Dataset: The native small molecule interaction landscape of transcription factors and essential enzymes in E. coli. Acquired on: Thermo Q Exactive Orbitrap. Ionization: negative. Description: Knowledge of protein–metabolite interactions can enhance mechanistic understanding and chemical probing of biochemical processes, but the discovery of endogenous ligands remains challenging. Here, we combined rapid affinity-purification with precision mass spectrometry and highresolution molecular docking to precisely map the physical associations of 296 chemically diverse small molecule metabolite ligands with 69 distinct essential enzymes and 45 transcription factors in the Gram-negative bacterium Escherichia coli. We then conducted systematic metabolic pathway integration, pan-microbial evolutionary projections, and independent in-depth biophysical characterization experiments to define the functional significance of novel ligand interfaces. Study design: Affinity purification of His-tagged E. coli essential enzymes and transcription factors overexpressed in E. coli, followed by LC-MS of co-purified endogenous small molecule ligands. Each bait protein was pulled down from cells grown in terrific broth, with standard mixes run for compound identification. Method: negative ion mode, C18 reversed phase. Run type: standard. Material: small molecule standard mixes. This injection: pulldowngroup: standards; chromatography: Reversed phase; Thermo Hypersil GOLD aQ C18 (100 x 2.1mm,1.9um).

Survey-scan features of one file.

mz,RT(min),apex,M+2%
545.296,9.56,4.5e4,-
325.274,9.58,3.7e4,-
547.276,9.58,3.7e4,-
153.091,9.58,3.6e4,-
598.911,9.59,4.3e4,-
431.265,9.61,4.1e4,-
579.301,9.61,3.9e4,-
214.058,9.61,3.8e4,-
508.517,9.63,4.2e4,-
397.186,9.64,3.8e4,-
228.204,9.66,3.7e4,-
211.024,9.66,3.5e4,-
348.923,9.66,3.1e4,-
413.181,9.68,4.3e4,-
373.150,9.68,3.7e4,-
252.979,9.68,3.6e4,-
329.197,9.68,3.5e4,-
229.180,9.68,3.5e4,-
867.605,9.69,3.8e4,-
301.202,9.69,3.7e4,-
290.090,9.69,3.6e4,-
287.186,9.69,3.4e4,-
479.322,9.69,3.4e4,-
391.208,9.73,3.8e4,-
409.332,9.73,3.7e4,-
352.935,9.73,3.4e4,-
537.291,9.75,4.0e4,-
253.108,9.75,3.7e4,-
401.254,9.78,3.5e4,-
329.124,9.78,3.1e4,-
782.832,9.81,4.4e4,-
637.589,9.81,4.0e4,-
290.090,9.81,3.7e4,-
367.248,9.81,3.3e4,-
348.922,9.85,3.8e4,-
157.050,9.85,3.4e4,-
521.296,9.87,4.4e4,-
424.388,9.87,3.7e4,-
321.174,9.88,3.8e4,-
467.303,9.88,3.6e4,-
242.220,9.88,3.2e4,-
287.071,9.92,4.4e4,-
